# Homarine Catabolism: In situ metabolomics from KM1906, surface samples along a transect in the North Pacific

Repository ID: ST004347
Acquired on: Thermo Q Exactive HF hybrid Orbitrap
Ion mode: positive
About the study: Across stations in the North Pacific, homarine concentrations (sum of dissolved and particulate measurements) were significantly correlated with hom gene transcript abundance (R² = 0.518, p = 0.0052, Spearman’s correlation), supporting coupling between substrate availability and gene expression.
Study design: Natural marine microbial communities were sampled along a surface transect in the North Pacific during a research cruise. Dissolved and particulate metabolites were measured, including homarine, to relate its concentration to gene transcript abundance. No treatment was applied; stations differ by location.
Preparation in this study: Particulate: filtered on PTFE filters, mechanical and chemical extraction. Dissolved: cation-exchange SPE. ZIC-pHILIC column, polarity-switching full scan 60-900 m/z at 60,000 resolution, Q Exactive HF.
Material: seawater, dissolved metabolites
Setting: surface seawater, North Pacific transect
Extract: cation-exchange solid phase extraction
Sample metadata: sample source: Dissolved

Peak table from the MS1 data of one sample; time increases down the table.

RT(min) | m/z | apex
7.30 | 125.108 | 5.2e4
7.30 | 357.099 | 3.3e4
7.31 | 478.865 | 3.8e4
7.31 | 156.991 | 2.9e4
7.33 | 159.030 | 4.0e4
7.33 | 150.965 | 3.7e4
7.33 | 174.113 | 3.2e4
7.34 | 111.067 | 4.6e4
7.34 | 136.097 | 4.1e4
7.34 | 175.072 | 3.8e4
7.34 | 109.102 | 3.3e4
7.36 | 199.127 | 4.6e4
7.36 | 239.065 | 4.4e4
7.36 | 101.071 | 3.8e4
7.36 | 171.138 | 3.5e4
7.36 | 680.481 | 2.9e4
7.36 | 90.916 | 2.7e4
7.37 | 160.097 | 7.4e4
7.37 | 312.041 | 7.2e4
7.37 | 115.948 | 6.2e4
7.37 | 391.961 | 4.7e4
7.37 | 105.045 | 4.0e4
7.37 | 102.055 | 3.9e4
7.37 | 98.985 | 3.0e4
7.39 | 355.368 | 4.4e4
7.39 | 234.185 | 3.9e4
7.39 | 354.099 | 3.6e4
7.40 | 118.420 | 7.6e4
7.40 | 98.024 | 7.1e4
7.40 | 180.381 | 5.4e4
7.40 | 112.087 | 5.3e4
7.40 | 227.290 | 5.2e4
7.40 | 265.177 | 4.4e4
7.40 | 420.332 | 3.9e4
7.40 | 104.969 | 3.9e4
7.40 | 163.001 | 3.8e4
7.40 | 117.992 | 3.1e4
7.40 | 85.051 | 2.6e4
7.42 | 336.326 | 7.5e4
7.42 | 241.060 | 5.8e4
7.42 | 142.080 | 5.4e4
7.42 | 144.138 | 5.0e4
7.42 | 289.248 | 2.6e4
7.44 | 86.097 | 4.9e4
7.44 | 242.046 | 3.8e4
7.45 | 118.154 | 6.1e4
7.45 | 430.058 | 5.9e4
7.45 | 197.067 | 4.4e4
7.45 | 110.072 | 3.7e4
7.47 | 103.087 | 6.6e4
7.47 | 60.058 | 4.9e4
7.47 | 240.952 | 3.4e4
7.48 | 414.951 | 4.0e4
7.48 | 193.095 | 3.8e4
7.48 | 212.212 | 2.5e4
7.50 | 207.018 | 5.4e4
7.50 | 139.988 | 4.9e4
7.50 | 286.117 | 3.3e4
7.50 | 67.042 | 3.1e4
7.51 | 354.051 | 7.7e4
7.51 | 126.104 | 5.7e4
7.51 | 215.088 | 5.0e4
7.53 | 142.080 | 6.0e4
7.53 | 536.166 | 3.6e4
7.53 | 127.087 | 2.5e4
7.54 | 118.182 | 3.9e4
7.56 | 382.130 | 2.7e4
7.56 | 186.196 | 2.5e4
7.56 | 99.092 | 2.4e4
7.57 | 118.420 | 6.8e4
7.57 | 424.264 | 4.6e4
7.57 | 117.991 | 3.0e4
7.57 | 285.200 | 2.7e4
7.57 | 158.081 | 2.6e4
7.59 | 100.040 | 3.3e4
7.59 | 171.138 | 3.1e4
7.59 | 109.076 | 2.7e4
7.60 | 141.066 | 4.5e4
7.60 | 260.151 | 4.4e4
7.60 | 316.189 | 3.8e4
7.60 | 147.081 | 2.7e4
7.62 | 335.978 | 5.3e4
7.62 | 384.403 | 4.4e4
7.62 | 168.946 | 3.3e4
7.62 | 98.985 | 3.3e4
7.62 | 214.984 | 2.9e4
7.62 | 248.164 | 2.2e4
7.62 | 209.013 | 2.1e4
7.62 | 231.159 | 1.8e4
7.63 | 191.053 | 4.4e4
7.63 | 156.991 | 3.3e4
7.63 | 106.053 | 3.3e4
7.63 | 211.108 | 2.7e4
7.63 | 204.123 | 2.7e4
7.63 | 188.032 | 2.2e4
7.63 | 242.046 | 1.9e4
7.65 | 445.165 | 2.9e4
7.65 | 186.185 | 1.9e4
7.67 | 230.248 | 4.1e4
7.67 | 178.123 | 2.9e4
7.67 | 100.051 | 2.7e4
7.67 | 239.128 | 2.3e4
7.67 | 128.107 | 2.1e4
7.68 | 69.045 | 2.5e4
7.68 | 138.091 | 1.6e4
7.70 | 125.082 | 2.0e4
7.70 | 170.154 | 1.9e4
7.70 | 314.147 | 1.8e4
7.70 | 142.061 | 1.7e4
7.70 | 493.328 | 1.6e4
7.71 | 117.139 | 2.4e4
7.71 | 168.063 | 2.2e4
7.71 | 289.249 | 2.1e4
7.71 | 130.050 | 2.0e4
7.71 | 85.051 | 1.9e4
7.71 | 105.070 | 1.8e4
7.71 | 456.883 | 1.6e4
7.71 | 243.055 | 1.6e4
7.71 | 142.086 | 1.5e4
7.73 | 148.039 | 2.4e4
7.73 | 82.066 | 2.2e4
7.73 | 182.081 | 1.8e4
7.74 | 172.097 | 2.7e4
7.74 | 106.053 | 2.4e4
7.74 | 288.290 | 2.4e4
7.74 | 155.045 | 1.9e4
7.74 | 355.935 | 1.8e4
7.74 | 136.062 | 1.7e4
7.76 | 142.080 | 3.2e4
7.78 | 179.064 | 2.0e4
7.78 | 145.986 | 1.8e4
7.79 | 140.146 | 1.9e4
7.79 | 155.118 | 1.7e4
7.81 | 73.077 | 5.8e4
7.81 | 158.081 | 2.3e4
7.81 | 198.128 | 2.3e4
7.81 | 80.948 | 2.1e4
7.81 | 402.885 | 2.0e4
7.82 | 112.040 | 5.1e4
7.82 | 135.055 | 4.0e4
7.82 | 226.211 | 1.8e4
7.82 | 129.102 | 1.5e4
7.82 | 416.374 | 1.5e4
7.84 | 195.088 | 3.3e4
7.84 | 300.885 | 3.2e4
7.84 | 141.034 | 2.6e4
7.84 | 71.050 | 1.7e4
7.84 | 144.081 | 1.7e4
7.84 | 117.111 | 1.5e4
7.85 | 127.050 | 7.5e4
7.85 | 116.127 | 2.1e4
7.85 | 209.119 | 2.0e4
7.85 | 284.295 | 1.5e4
7.85 | 506.041 | 1.4e4
7.87 | 93.138 | 5.6e4
7.87 | 329.280 | 3.6e4
7.87 | 243.055 | 1.7e4
7.88 | 109.040 | 2.9e4
7.88 | 322.910 | 2.8e4
7.88 | 295.058 | 1.9e4
7.88 | 319.055 | 1.6e4
7.90 | 138.137 | 4.7e4
7.90 | 142.080 | 3.8e4
7.90 | 162.985 | 2.4e4
7.90 | 162.111 | 2.2e4
7.90 | 140.107 | 2.0e4
7.90 | 144.077 | 1.6e4
7.90 | 397.916 | 1.6e4
7.90 | 131.163 | 1.6e4
7.90 | 114.067 | 1.5e4
7.91 | 356.280 | 1.6e4
7.91 | 208.170 | 1.5e4
7.93 | 216.066 | 4.7e4
7.93 | 115.087 | 1.6e4
7.95 | 200.071 | 2.3e4
7.95 | 141.091 | 2.1e4
7.95 | 158.137 | 1.9e4
7.95 | 479.865 | 1.7e4
7.95 | 230.175 | 1.5e4
7.95 | 73.066 | 1.4e4
7.96 | 230.098 | 2.5e4
7.96 | 166.975 | 2.1e4
7.96 | 139.058 | 1.9e4
7.96 | 278.203 | 1.7e4
7.96 | 128.144 | 1.5e4
7.96 | 438.379 | 1.5e4
7.96 | 129.077 | 1.5e4
7.98 | 436.343 | 2.8e4
7.98 | 86.035 | 2.4e4
7.98 | 261.144 | 1.6e4
7.98 | 165.139 | 1.6e4
7.98 | 105.068 | 1.4e4
7.99 | 212.033 | 3.4e4
7.99 | 324.217 | 2.1e4
7.99 | 157.170 | 2.0e4
7.99 | 252.080 | 2.0e4
8.01 | 249.185 | 1.9e4
8.01 | 708.512 | 1.7e4
8.04 | 124.100 | 7.3e4
8.04 | 142.080 | 3.9e4
8.04 | 98.091 | 2.4e4
8.04 | 225.135 | 1.6e4
8.04 | 152.128 | 1.5e4
8.05 | 338.870 | 2.3e4
8.05 | 378.863 | 2.1e4
8.05 | 71.050 | 1.7e4
8.05 | 556.843 | 1.6e4
8.07 | 84.081 | 1.7e4
8.07 | 144.081 | 1.6e4
8.07 | 202.108 | 1.6e4
8.07 | 127.112 | 1.5e4
8.09 | 133.134 | 3.5e4
8.09 | 340.348 | 1.6e4
8.10 | 164.054 | 1.9e4
8.10 | 170.118 | 1.5e4
8.12 | 117.066 | 1.9e4
8.12 | 75.094 | 1.9e4
8.12 | 137.108 | 1.6e4
8.14 | 93.045 | 2.8e4
8.14 | 139.112 | 1.5e4
8.15 | 168.158 | 1.7e4
8.15 | 318.939 | 1.7e4
8.17 | 124.100 | 5.3e4
8.17 | 168.066 | 2.6e4
8.17 | 134.081 | 2.1e4
8.17 | 356.280 | 1.9e4
8.17 | 185.165 | 1.8e4
8.17 | 226.211 | 1.7e4
8.17 | 216.160 | 1.5e4
8.18 | 227.282 | 1.8e4
8.18 | 174.994 | 1.6e4
8.20 | 399.109 | 3.3e4
8.20 | 151.097 | 2.0e4
8.20 | 159.077 | 1.9e4
8.20 | 251.985 | 1.8e4
8.21 | 97.065 | 2.4e4
8.21 | 304.248 | 2.0e4
8.21 | 198.149 | 1.9e4
8.21 | 123.117 | 1.8e4
8.21 | 447.347 | 1.6e4
8.23 | 207.049 | 2.9e4
8.23 | 142.080 | 2.8e4
8.23 | 243.207 | 1.6e4
8.23 | 170.118 | 1.5e4
8.23 | 87.064 | 1.5e4
8.24 | 149.971 | 2.4e4
8.24 | 147.973 | 2.3e4
8.24 | 420.847 | 2.2e4
8.24 | 357.099 | 1.9e4
8.24 | 243.055 | 1.8e4
8.26 | 439.891 | 2.1e4
8.26 | 183.102 | 1.7e4
8.26 | 390.964 | 1.6e4
8.26 | 142.086 | 1.4e4
8.29 | 191.111 | 5.5e4
8.29 | 261.144 | 1.9e4
8.29 | 98.091 | 1.7e4
8.31 | 167.922 | 3.2e4
8.32 | 121.032 | 7.7e4
8.32 | 185.092 | 4.1e4
8.32 | 189.114 | 3.7e4
8.32 | 109.065 | 1.8e4
8.32 | 140.143 | 1.7e4
8.34 | 335.986 | 4.2e4
8.34 | 131.163 | 1.7e4
8.35 | 222.113 | 5.2e4
8.35 | 165.924 | 3.9e4
8.35 | 316.285 | 1.8e4
8.35 | 422.845 | 1.7e4
8.35 | 85.051 | 1.7e4
8.37 | 120.056 | 2.0e4
8.37 | 249.185 | 1.6e4
8.37 | 228.123 | 1.5e4
8.37 | 432.238 | 1.4e4
8.39 | 337.983 | 4.6e4
8.39 | 106.075 | 2.1e4
8.39 | 196.081 | 1.9e4
8.39 | 117.139 | 1.8e4
8.39 | 334.311 | 1.8e4
8.40 | 138.028 | 4.0e4
8.40 | 113.033 | 2.6e4
8.40 | 188.128 | 2.3e4
8.40 | 133.105 | 1.9e4
8.40 | 198.113 | 1.6e4
8.42 | 258.118 | 4.8e4
8.42 | 142.869 | 2.0e4
8.42 | 209.013 | 1.6e4
8.42 | 102.067 | 1.6e4
8.42 | 225.135 | 1.5e4
8.43 | 156.052 | 5.5e4
8.43 | 148.097 | 5.2e4
8.43 | 107.050 | 4.1e4
8.43 | 199.018 | 2.6e4
8.43 | 156.038 | 2.4e4
8.43 | 556.843 | 2.2e4
8.43 | 185.076 | 1.9e4
8.43 | 110.060 | 1.8e4
8.43 | 252.144 | 1.6e4
8.43 | 180.982 | 1.5e4
8.45 | 162.113 | 7.4e4
8.45 | 178.040 | 3.1e4
8.45 | 66.035 | 2.5e4
8.45 | 228.143 | 1.5e4
8.46 | 154.057 | 7.8e4
8.46 | 114.055 | 2.2e4
8.46 | 170.154 | 1.9e4
8.46 | 153.077 | 1.8e4
8.46 | 456.883 | 1.7e4
8.46 | 174.039 | 1.5e4
8.46 | 208.170 | 1.5e4
8.48 | 176.039 | 1.9e4
8.48 | 266.181 | 1.9e4
8.48 | 225.087 | 1.7e4
8.48 | 244.264 | 1.7e4
8.48 | 89.060 | 1.6e4
8.49 | 218.063 | 6.3e4
8.49 | 174.113 | 2.1e4
8.49 | 246.099 | 1.5e4
8.49 | 520.355 | 1.5e4
8.51 | 251.223 | 2.7e4
8.51 | 276.128 | 2.6e4
8.51 | 227.284 | 2.1e4
8.51 | 179.064 | 2.0e4
8.51 | 116.053 | 1.7e4
8.51 | 213.107 | 1.6e4
8.52 | 216.107 | 1.8e4
8.52 | 113.060 | 1.5e4
8.52 | 170.118 | 1.5e4
8.52 | 123.067 | 1.5e4
8.54 | 136.039 | 1.9e4
8.54 | 123.056 | 1.9e4
8.54 | 396.395 | 1.9e4
8.54 | 324.217 | 1.6e4
8.54 | 284.295 | 1.4e4
8.56 | 193.010 | 5.6e4
8.56 | 182.048 | 2.8e4
8.56 | 397.916 | 2.3e4
8.56 | 212.165 | 1.8e4
8.56 | 128.144 | 1.7e4
8.56 | 73.066 | 1.5e4
8.56 | 198.128 | 1.4e4
8.57 | 318.939 | 1.6e4
8.57 | 166.975 | 1.6e4
8.59 | 110.060 | 2.2e4
8.60 | 236.149 | 4.4e4
8.60 | 230.048 | 3.8e4
8.60 | 204.114 | 1.9e4
8.60 | 479.865 | 1.7e4
8.60 | 234.134 | 1.5e4
8.62 | 127.140 | 4.7e4
8.62 | 180.102 | 3.0e4
8.62 | 164.092 | 1.9e4
8.62 | 430.024 | 1.8e4
8.62 | 158.137 | 1.6e4
8.63 | 165.058 | 4.5e4
8.63 | 141.038 | 2.3e4
8.63 | 438.830 | 1.9e4
8.63 | 356.280 | 1.9e4
8.63 | 125.096 | 1.7e4
8.65 | 143.082 | 2.0e4
8.65 | 90.055 | 1.7e4
8.66 | 129.066 | 2.1e4
8.66 | 140.082 | 2.0e4
8.66 | 402.885 | 1.9e4
8.68 | 79.125 | 2.9e4
8.68 | 129.102 | 1.7e4
8.70 | 99.092 | 1.7e4
8.70 | 166.086 | 1.6e4
8.71 | 170.100 | 5.7e4
8.71 | 206.140 | 4.4e4
8.71 | 188.948 | 1.7e4
8.71 | 145.097 | 1.6e4
8.73 | 120.066 | 2.9e4
8.73 | 430.025 | 1.9e4
8.73 | 173.092 | 1.9e4
8.73 | 352.909 | 1.8e4
8.73 | 289.248 | 1.8e4
8.73 | 261.144 | 1.6e4
8.74 | 212.212 | 3.2e4
8.74 | 360.181 | 2.2e4
8.74 | 252.144 | 1.6e4
8.74 | 479.865 | 1.6e4
8.76 | 416.847 | 3.5e4
8.76 | 217.118 | 1.9e4
8.77 | 401.887 | 3.2e4
8.79 | 122.072 | 1.9e4
8.79 | 319.055 | 1.7e4
8.79 | 324.217 | 1.7e4
8.79 | 266.181 | 1.6e4
8.80 | 78.956 | 1.7e4
8.80 | 166.975 | 1.7e4
8.80 | 211.097 | 1.5e4
8.80 | 136.062 | 1.5e4
8.82 | 235.081 | 5.4e4
8.82 | 168.946 | 3.6e4
8.82 | 340.348 | 2.2e4
8.82 | 200.071 | 2.0e4
8.82 | 208.170 | 2.0e4
8.84 | 107.967 | 2.9e4
8.84 | 473.897 | 1.6e4
